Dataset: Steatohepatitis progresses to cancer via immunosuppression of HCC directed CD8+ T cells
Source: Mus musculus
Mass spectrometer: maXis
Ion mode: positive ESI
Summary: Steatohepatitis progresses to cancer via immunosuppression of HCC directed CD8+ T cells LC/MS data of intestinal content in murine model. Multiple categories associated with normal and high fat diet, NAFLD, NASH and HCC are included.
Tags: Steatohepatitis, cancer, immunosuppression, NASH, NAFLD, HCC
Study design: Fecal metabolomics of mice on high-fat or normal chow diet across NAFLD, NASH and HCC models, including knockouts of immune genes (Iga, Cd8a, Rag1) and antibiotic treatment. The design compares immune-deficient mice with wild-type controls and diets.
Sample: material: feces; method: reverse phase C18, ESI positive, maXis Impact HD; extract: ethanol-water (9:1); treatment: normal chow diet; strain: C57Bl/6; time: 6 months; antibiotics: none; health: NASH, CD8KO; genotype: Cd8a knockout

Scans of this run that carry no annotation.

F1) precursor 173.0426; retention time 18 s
strong (>30%): 173.0425
weak (<5%): 84.0664 84.9579 116.0677 128.1061 129.1018 130.0842 152.0340 155.1182 156.0922

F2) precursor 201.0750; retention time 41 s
strong (>30%): 201.0754
medium (5-30%): 86.0941 112.9899 116.0729 154.0524 154.0895 154.9917 175.1174 177.9583 178.1165

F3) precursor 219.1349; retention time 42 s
strong (>30%): 177.0076 219.1321
medium (5-30%): 86.0956 97.0635 125.9866 129.0912 173.1271 192.9781 204.1413 209.0573

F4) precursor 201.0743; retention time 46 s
strong (>30%): 201.0740
medium (5-30%): 99.9837 114.0907 129.1045 156.0607 175.1213 177.9592 184.0774 184.2118 195.9644

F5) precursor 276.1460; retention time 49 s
strong (>30%): 258.1315 260.1485 276.1462
medium (5-30%): 83.0476 126.0546 138.0549 161.0710 203.0862 229.0565 230.1393

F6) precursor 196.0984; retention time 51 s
strong (>30%): 196.0989
medium (5-30%): 101.0573 130.9693 133.0485 149.1245 154.1211 155.9760 173.9855
weak (<5%): 129.9926 149.0149

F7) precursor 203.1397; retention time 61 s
strong (>30%): 86.0925 203.1410
medium (5-30%): 124.0405 132.1041 156.1437 157.1380 159.0390 173.9820 185.1328 201.1487

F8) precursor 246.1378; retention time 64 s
strong (>30%): 86.0939 200.1305 212.0938 229.1184 246.1351
medium (5-30%): 141.1061 166.0894 208.9702 209.0974 218.1387

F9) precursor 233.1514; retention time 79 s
strong (>30%): 187.1455 233.1533
medium (5-30%): 84.0479 129.9786 146.0686 148.9736 164.9854 207.1218 208.9745 214.1123

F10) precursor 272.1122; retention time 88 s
strong (>30%): 272.1122
medium (5-30%): 84.0830 90.0566 125.0965 130.0966 146.0802 179.0089 193.0488 200.1333 256.0577

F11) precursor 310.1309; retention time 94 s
strong (>30%): 136.0762 292.1309 310.1314
medium (5-30%): 121.1020 160.0593 263.2376 264.1182 265.2589 294.1326 308.1636

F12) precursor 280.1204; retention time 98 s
strong (>30%): 116.0698 234.1129 260.1498 280.1185
medium (5-30%): 85.0263 130.0649 131.0559 136.0639 152.0573 214.1429

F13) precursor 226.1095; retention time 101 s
strong (>30%): 226.1088
medium (5-30%): 86.0953 126.0545 133.0329 152.0735 167.0336 175.1256 179.1210 202.1295 217.1141

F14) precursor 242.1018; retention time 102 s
strong (>30%): 242.1008
medium (5-30%): 84.0804 86.0968 116.0729 126.0915 165.0952 175.1178 178.0912 204.1423 224.1530

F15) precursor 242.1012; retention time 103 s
strong (>30%): 242.1042
medium (5-30%): 84.0801 110.0673 129.0965 130.0869 177.0992 179.1188 223.8084 224.0950 227.7739

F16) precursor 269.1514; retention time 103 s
strong (>30%): 269.1488
medium (5-30%): 84.0801 88.0390 116.0709 136.0729 147.1173 148.0898 169.0993 181.1354 222.1055

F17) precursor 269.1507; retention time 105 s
strong (>30%): 269.1491
medium (5-30%): 84.0796 129.1003 136.0763 173.0932 181.8201 206.0990 208.0621 211.1456 251.0999

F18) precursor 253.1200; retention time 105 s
strong (>30%): 110.0716 120.0788 166.0849 253.1224
medium (5-30%): 84.0790 104.0597 179.1230 235.1130 237.1133 244.1600

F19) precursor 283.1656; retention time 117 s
strong (>30%): 283.1651
medium (5-30%): 84.0793 86.0941 114.0665 175.1178 220.0516 221.1019 266.0989 266.1436 267.1393

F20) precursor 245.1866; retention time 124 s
strong (>30%): 86.0951 162.0588 236.0372 245.1883
medium (5-30%): 136.0746 144.0422 156.0841 198.1306 236.0002 238.0420

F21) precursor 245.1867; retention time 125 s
strong (>30%): 86.0954 236.0389 245.1882
medium (5-30%): 87.0983 132.0996 156.0833 162.0535 174.1145 199.1830 238.0393

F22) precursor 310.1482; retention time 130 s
strong (>30%): 310.1493
medium (5-30%): 86.0966 146.0275 166.0892 184.1033 201.1241 265.2540 292.1595 308.1004 308.1591

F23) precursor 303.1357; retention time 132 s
strong (>30%): 171.1130 185.1309 195.0905 303.1372
medium (5-30%): 86.0980 130.0676 143.1194 257.1316 285.1239 301.1745

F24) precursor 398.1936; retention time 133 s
strong (>30%): 352.1886 398.1951
medium (5-30%): 86.0949 130.0907 147.1142 186.1153 215.1417 334.1745 343.1614 396.2143

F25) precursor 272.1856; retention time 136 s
strong (>30%): 272.1869
medium (5-30%): 86.0957 116.0721 149.0584 171.1246 208.0776 225.1379 253.1309 255.1241 256.0957

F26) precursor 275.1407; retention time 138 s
strong (>30%): 273.1827 275.1423
medium (5-30%): 131.0533 137.0487 177.0044 178.0892 219.9973 257.1500 271.1452 273.0821

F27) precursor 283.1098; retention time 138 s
strong (>30%): 86.0956 146.0621 159.0980 188.0735 283.1132
medium (5-30%): 118.0629 143.0728 246.1575 267.1130 281.1882

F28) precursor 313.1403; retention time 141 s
strong (>30%): 116.0722 173.0967 208.0953 210.1150 236.0920 250.1101 253.1227 278.1054 311.1608 311.2014

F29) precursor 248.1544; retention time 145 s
strong (>30%): 225.0919 248.1554
medium (5-30%): 129.1339 130.0692 148.1191 155.1187 197.0962 202.0197 212.1735 229.2015

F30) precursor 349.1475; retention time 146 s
strong (>30%): 86.0960 114.0649 120.0809 146.0616 187.1073 203.1398 233.1660 255.1040 303.1255 347.1429

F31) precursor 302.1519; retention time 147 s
strong (>30%): 86.0954 123.1200 159.0924 285.1280 300.1618 300.2018
medium (5-30%): 84.0787 132.0790 142.1224 170.0609

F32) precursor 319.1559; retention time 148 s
strong (>30%): 149.0596 158.1196
medium (5-30%): 120.0792 121.0647 191.0858 202.1125 222.1008 255.1131 302.1494 317.1561

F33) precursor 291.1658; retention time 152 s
strong (>30%): 291.1647
medium (5-30%): 97.0769 131.1290 147.1144 157.1091 188.0753 194.0690 199.0965 223.1714 244.0939

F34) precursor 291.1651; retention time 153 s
strong (>30%): 291.1646
medium (5-30%): 86.0967 95.0861 118.0903 130.0881 131.1229 157.1037 245.1336 289.1590 289.2101

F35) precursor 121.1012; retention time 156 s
strong (>30%): 121.0995
medium (5-30%): 93.0671
weak (<5%): 77.0370 79.0525 102.9957

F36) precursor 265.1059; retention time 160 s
strong (>30%): 265.1068
medium (5-30%): 86.0956 116.0708 120.0805 190.1041 200.1214 237.0766 241.1606 245.1411 249.1224

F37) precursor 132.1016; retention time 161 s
strong (>30%): 86.0945 132.0995
medium (5-30%): 84.0144 87.0961 108.0457 113.9623 122.0245

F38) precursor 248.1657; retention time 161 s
strong (>30%): 248.1646
medium (5-30%): 86.0960 121.1035 130.0852 133.0874 156.0844 172.0476 174.0765 195.1380 217.8105

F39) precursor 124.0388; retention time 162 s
strong (>30%): 124.0391
medium (5-30%): 123.0554 124.0869
weak (<5%): 122.9589 124.1041

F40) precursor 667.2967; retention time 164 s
strong (>30%): 313.1212 665.3588 667.2966
medium (5-30%): 142.0861 157.1340 164.0694 182.0796 204.0631 345.1541 664.3541

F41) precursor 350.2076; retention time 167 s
strong (>30%): 128.0683 152.0609 159.0630 177.0542 202.1093 248.1399 249.1457 348.1949
medium (5-30%): 156.0970 170.0650

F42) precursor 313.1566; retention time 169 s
strong (>30%): 120.0805
medium (5-30%): 121.0835 166.0855 188.0690 222.1117 252.0912 289.1725 295.1565 311.1520 311.1872

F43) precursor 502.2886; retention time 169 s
strong (>30%): 86.0976 116.0693 120.0819 129.1020 137.0574 236.1279 267.1106 499.2070 500.1848 500.2522

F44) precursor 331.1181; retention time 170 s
strong (>30%): 149.0601 313.1102 331.1207
medium (5-30%): 123.0429 161.0592 165.0544 240.1630 249.0902 255.1240 295.0959

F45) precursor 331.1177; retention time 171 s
strong (>30%): 149.0607 313.1091 331.1217
medium (5-30%): 123.0437 150.0646 161.0608 165.0531 295.0976 314.1106 329.2218

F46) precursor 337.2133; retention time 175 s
strong (>30%): 337.2131
medium (5-30%): 86.0951 120.0836 122.0627 154.0071 192.1476 205.1013 211.0852 219.1526 335.2301

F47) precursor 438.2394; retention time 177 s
strong (>30%): 436.2237 438.2456
medium (5-30%): 86.0940 120.0787 147.0438 148.0439 263.0740 292.2014 299.1356 420.2072

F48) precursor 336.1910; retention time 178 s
strong (>30%): 86.0976 143.1186 166.0842 171.1126 182.1292 209.1225 317.1069 334.1675 334.2209 334.2854

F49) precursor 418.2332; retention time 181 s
strong (>30%): 294.1544 418.2382
medium (5-30%): 120.0790 132.0667 132.1043 136.0737 293.1595 383.1513 416.1899 416.2340

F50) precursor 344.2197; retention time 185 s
strong (>30%): 344.2175
medium (5-30%): 149.0558 251.1595 309.0800 314.1763 326.2096 327.0967 328.2593 342.2413 342.6905

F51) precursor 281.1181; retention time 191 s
strong (>30%): 281.1173
medium (5-30%): 86.0951 141.0580 145.0641 161.0599 184.1184 187.0509 187.0751 263.1118 279.1701

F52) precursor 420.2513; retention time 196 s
strong (>30%): 420.2527
medium (5-30%): 86.0948 146.0972 150.0902 190.1236 295.1629 313.1460 374.6801 418.1878 418.2357

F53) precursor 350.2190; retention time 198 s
strong (>30%): 136.0622 348.1994 348.2170 350.2230
medium (5-30%): 131.0868 137.0458 226.1505 305.0896 315.1542 315.1976

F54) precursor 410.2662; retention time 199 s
strong (>30%): 410.2628
medium (5-30%): 120.0782 131.0871 156.0813 163.0421 184.0765 219.1501 245.1322 393.2068 408.2094

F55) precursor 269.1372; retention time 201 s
strong (>30%): 156.0774 269.1385
medium (5-30%): 130.9991 149.0613 175.0452 194.0333 240.0979 255.1380 259.1412 267.2090

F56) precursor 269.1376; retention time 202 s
strong (>30%): 156.0801 269.1367
medium (5-30%): 154.1053 187.1631 194.0721 203.1838 215.1492 222.1282 251.1649 253.1523

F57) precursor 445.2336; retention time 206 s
strong (>30%): 250.1436 267.1690 445.2382
medium (5-30%): 136.0765 171.0869 379.0237 397.1223 442.7395 442.7665 443.1519

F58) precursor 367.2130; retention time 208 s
strong (>30%): 367.2141
medium (5-30%): 114.0766 182.0872 226.1080 229.1240 303.1949 349.1915 350.2308 365.1346 365.2011

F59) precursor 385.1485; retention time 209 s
strong (>30%): 385.1457
medium (5-30%): 84.0803 86.0947 138.0955 269.1860 337.1282 365.0989 383.1769 383.2084 383.2417

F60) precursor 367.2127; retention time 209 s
strong (>30%): 365.2010 365.2499 367.2094
medium (5-30%): 135.1246 301.1344 315.1871 333.2106 350.2183 360.7334 365.0965

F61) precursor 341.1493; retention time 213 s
strong (>30%): 116.0713 341.1459
medium (5-30%): 143.0860 177.1278 183.0909 289.1825 294.1854 315.2064 317.1523 339.1308

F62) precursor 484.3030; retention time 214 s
strong (>30%): 484.3021
medium (5-30%): 156.0770 482.2874
weak (<5%): 84.0826 159.1189 229.0870 438.2936 439.2988 451.2348 465.2306

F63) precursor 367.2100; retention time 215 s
strong (>30%): 161.0981 164.0736 294.1165 304.1909 314.1639 337.2118 350.1878 365.1281 365.1959 365.2465

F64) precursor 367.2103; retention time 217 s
strong (>30%): 367.2083
medium (5-30%): 203.1070 221.0860 306.1287 315.8469 332.2302 348.0607 349.1986 365.1685 365.2077

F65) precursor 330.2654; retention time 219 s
strong (>30%): 295.1021 311.1024 313.1006 330.2689
medium (5-30%): 85.0866 255.0670 265.0999 293.1041 309.1400 310.2096

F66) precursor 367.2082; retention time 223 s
strong (>30%): 367.2075
medium (5-30%): 86.0923 116.0687 181.1270 182.1159 293.2134 351.0964 365.1530 365.1862 365.2549

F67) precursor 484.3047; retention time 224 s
strong (>30%): 484.3030
medium (5-30%): 156.0755 161.1353 168.0677 173.0919 185.0798 185.1034 349.1436 439.2928 482.2798

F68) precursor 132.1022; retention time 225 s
strong (>30%): 86.0948
medium (5-30%): 87.1037 113.9651

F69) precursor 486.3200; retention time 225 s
strong (>30%): 484.3026 486.3199
medium (5-30%): 86.0942 110.0714 156.0810 182.0814 220.0948 263.1361 345.1472 483.2509

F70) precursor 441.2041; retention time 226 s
strong (>30%): 177.0569 265.1571 441.2072
medium (5-30%): 145.0256 217.0885 266.1570 291.1349 382.2621 439.2685 439.2914

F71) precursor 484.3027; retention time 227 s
strong (>30%): 484.3023
medium (5-30%): 81.0682 116.0693 120.0811 156.0783 185.1328 349.1457 438.2997 482.2944 482.7222

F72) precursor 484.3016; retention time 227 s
strong (>30%): 484.3036
medium (5-30%): 86.0956 137.0632 156.0767 177.0587 232.0676 438.2897 465.2664 481.2046 482.2802

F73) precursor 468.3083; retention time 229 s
strong (>30%): 156.0780 466.2936 468.3110
medium (5-30%): 110.0672 130.0693 143.0728 144.1045 337.0615 422.2168 439.1073

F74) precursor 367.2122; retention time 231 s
strong (>30%): 367.2128
medium (5-30%): 86.0953 118.8748 329.1647 337.2087 347.1880 348.1877 348.6867 353.1732 365.3051

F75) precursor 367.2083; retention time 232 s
strong (>30%): 367.2090
medium (5-30%): 173.0977 211.1291 237.0582 251.0919 305.1652 337.2000 365.1584 365.1952 365.2495

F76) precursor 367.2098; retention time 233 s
strong (>30%): 367.2062
medium (5-30%): 109.0998 126.0874 235.1338 333.1639 333.2147 341.6582 347.8402 365.1965 365.2513

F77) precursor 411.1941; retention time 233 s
strong (>30%): 147.0447 177.0551 409.2215 409.2786 411.1963
medium (5-30%): 95.0843 116.0713 145.0310 266.1619 394.2378

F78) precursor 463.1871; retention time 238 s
strong (>30%): 463.1848
medium (5-30%): 129.0998 175.0753 201.1310 431.2623 449.1437 460.1240 460.2260 460.2786 461.2730

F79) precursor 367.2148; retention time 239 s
strong (>30%): 365.1458 367.2108
medium (5-30%): 165.0871 191.0486 255.1380 268.1949 291.1676 319.1618 331.1774 347.1433

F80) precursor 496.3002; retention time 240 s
strong (>30%): 184.0764 496.3049
medium (5-30%): 104.1069 478.3053 478.3295 480.2802 493.2131 493.2581 493.3135 494.2905

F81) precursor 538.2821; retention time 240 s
strong (>30%): 148.0043 458.3056 507.4935 520.2612 538.2766
medium (5-30%): 120.0837 306.0756 523.3237 535.3109 536.3257

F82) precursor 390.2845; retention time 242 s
strong (>30%): 390.2857
medium (5-30%): 86.0949 104.0695 140.0708 204.1639 219.0608 276.1730 361.2208 365.7295 371.2590

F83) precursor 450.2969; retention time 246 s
strong (>30%): 450.2968
medium (5-30%): 87.0442 114.0612 147.1197 173.0850 404.2950 406.3013 431.2509 448.2695 448.7457

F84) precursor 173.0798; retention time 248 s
strong (>30%): 173.0787
medium (5-30%): 84.9566 107.0581 120.0478 132.0027 149.0007 149.9339 150.0147 158.0925 161.0784

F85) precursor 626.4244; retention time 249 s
strong (>30%): 626.4265
medium (5-30%): 129.1032 181.0988 187.1064 329.0600 415.1407 445.2439 464.1802 623.3412 623.3834

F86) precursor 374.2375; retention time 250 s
strong (>30%): 374.2360
medium (5-30%): 88.0749 137.0931 159.1209 163.1105 263.8277 279.2340 295.2277 313.2228 355.2674

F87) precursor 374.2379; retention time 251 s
strong (>30%): 374.2378
medium (5-30%): 193.1566 260.1863 261.2254 277.1795 279.1403 279.2345 349.2114 355.1652 372.1866

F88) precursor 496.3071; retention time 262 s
strong (>30%): 414.2982 496.3130
medium (5-30%): 104.1038 184.0734 199.1492 373.1616 376.2151 477.3148 478.2948 494.2402

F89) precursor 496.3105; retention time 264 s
strong (>30%): 494.3328 496.3053
medium (5-30%): 86.0964 169.0871 184.0731 335.2404 337.2479 414.2932 421.2941 453.3037

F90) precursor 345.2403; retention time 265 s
strong (>30%): 119.0895 150.0929 171.0766 239.1773 299.1437 309.2144 310.2253 319.2011 327.2342 345.2374

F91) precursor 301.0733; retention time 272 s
strong (>30%): 258.0569 301.0714
medium (5-30%): 86.0588 107.0494 119.0812 180.0121 281.2509 285.0411 286.0485 299.1703

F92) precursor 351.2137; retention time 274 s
strong (>30%): 351.2150
medium (5-30%): 97.0622 163.1534 178.0947 185.0925 248.1236 279.2266 315.2002 335.1884 349.2043

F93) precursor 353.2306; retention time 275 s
strong (>30%): 351.2170 353.2308
medium (5-30%): 123.1209 216.1167 233.1759 296.2548 337.2411 342.1601 349.6660 351.2548

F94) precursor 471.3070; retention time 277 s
strong (>30%): 471.3072
medium (5-30%): 123.1156 124.0788 159.1219 202.1085 301.1508 325.2209 371.2175 371.2651 454.3466

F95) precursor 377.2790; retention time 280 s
strong (>30%): 359.2648 377.2766
medium (5-30%): 225.1677 271.1710 278.1209 283.1452 284.1196 341.2512 342.2455 375.1787

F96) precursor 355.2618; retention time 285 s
strong (>30%): 105.0679 109.1014 119.0868 161.1346 185.1336 213.1650 227.1871 249.1577 259.1664 353.2326

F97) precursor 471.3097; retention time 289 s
strong (>30%): 471.3069
medium (5-30%): 133.1018 158.1212 175.1481 187.1457 425.3125 453.3020 468.3070 469.2477 469.3225

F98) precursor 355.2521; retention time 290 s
strong (>30%): 353.2304 355.2569
medium (5-30%): 81.0706 95.0822 119.0845 201.1646 255.1684 287.1139 305.1279 341.6821

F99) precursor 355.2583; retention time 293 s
strong (>30%): 353.2303 355.2587
medium (5-30%): 121.1000 172.1262 182.9555 199.1505 321.1825 324.1696 326.1700 350.1845

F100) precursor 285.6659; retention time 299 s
strong (>30%): 206.1147 215.1192 224.1271 233.1336 242.1352 251.1422 260.1442 263.1490 272.1572
medium (5-30%): 254.1465

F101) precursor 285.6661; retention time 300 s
strong (>30%): 206.1156 215.1203 224.1262 233.1297 242.1377 251.1428 260.1457 263.1523 272.1595 274.1577

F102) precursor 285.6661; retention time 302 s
strong (>30%): 185.0887 215.1216 224.1259 233.1326 242.1373 251.1416 260.1472 263.1534 274.1584
medium (5-30%): 272.1547

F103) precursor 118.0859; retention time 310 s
strong (>30%): 118.0858
medium (5-30%): 101.0627

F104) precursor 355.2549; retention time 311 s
strong (>30%): 353.2502 355.2560
medium (5-30%): 145.1046 157.1001 159.1144 179.0341 183.1218 199.1475 225.1688 335.2390

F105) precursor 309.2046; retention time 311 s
strong (>30%): 309.2060
medium (5-30%): 139.0779 141.0090 216.1286 241.1377 247.2395 255.1673 270.1526 279.1519 303.0887

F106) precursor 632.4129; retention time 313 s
strong (>30%): 632.4140
medium (5-30%): 159.1201 299.1667 355.2662 373.2794 429.2343 447.2411 448.2504 465.2483 614.3987

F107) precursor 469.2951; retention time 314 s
strong (>30%): 437.2763 446.2799 446.7815 447.2434
medium (5-30%): 355.2625 429.2312 437.7817 448.2466 448.7800 457.7872

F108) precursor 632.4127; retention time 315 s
strong (>30%): 447.2411 632.4162
medium (5-30%): 130.0846 260.1145 355.2680 429.2367 430.2306 445.2225 448.2437 629.3323

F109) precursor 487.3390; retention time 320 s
strong (>30%): 487.3418
medium (5-30%): 109.1021 161.1347 175.1489 189.1673 217.1591 257.1880 467.3237 471.3098 485.3037

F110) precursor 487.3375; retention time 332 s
strong (>30%): 207.1733 473.3218 485.3249 487.3393
medium (5-30%): 147.1205 173.1333 423.2964 435.3210 451.2886 471.3268

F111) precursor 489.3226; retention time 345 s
strong (>30%): 201.1638 407.2970 425.3003 453.2982 453.3213 471.3059 471.3485 486.3334 487.2966 487.3395

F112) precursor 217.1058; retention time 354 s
strong (>30%): 217.1051
medium (5-30%): 130.8348 161.1300 195.1019 199.9874 201.0580

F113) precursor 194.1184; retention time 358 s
strong (>30%): 194.1152
medium (5-30%): 105.0676 109.0269 113.9619 135.0462 136.0473 149.0118 165.0285 187.9598

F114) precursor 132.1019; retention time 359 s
strong (>30%): 86.0948 132.1040
medium (5-30%): 87.1027 122.0169
weak (<5%): 113.9615 114.0442

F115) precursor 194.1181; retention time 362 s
strong (>30%): 194.1194
medium (5-30%): 133.0941 135.0445 149.0086 151.0962
weak (<5%): 164.9866 166.1260 167.0188

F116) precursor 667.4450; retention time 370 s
strong (>30%): 353.2009 371.2120 667.4463
medium (5-30%): 335.1886 354.2029 372.2148
weak (<5%): 195.0694 213.0853 351.2084 359.2159

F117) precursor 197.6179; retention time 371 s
strong (>30%): 177.1073 186.1080 195.1170
medium (5-30%): 83.0857 133.0671 137.0430 142.0827 148.0734 179.1001 192.1495

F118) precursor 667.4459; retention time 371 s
strong (>30%): 353.2013 371.2115 667.4484
medium (5-30%): 115.0746 195.0730 213.0820 335.1862 354.2023 372.2154 603.2794
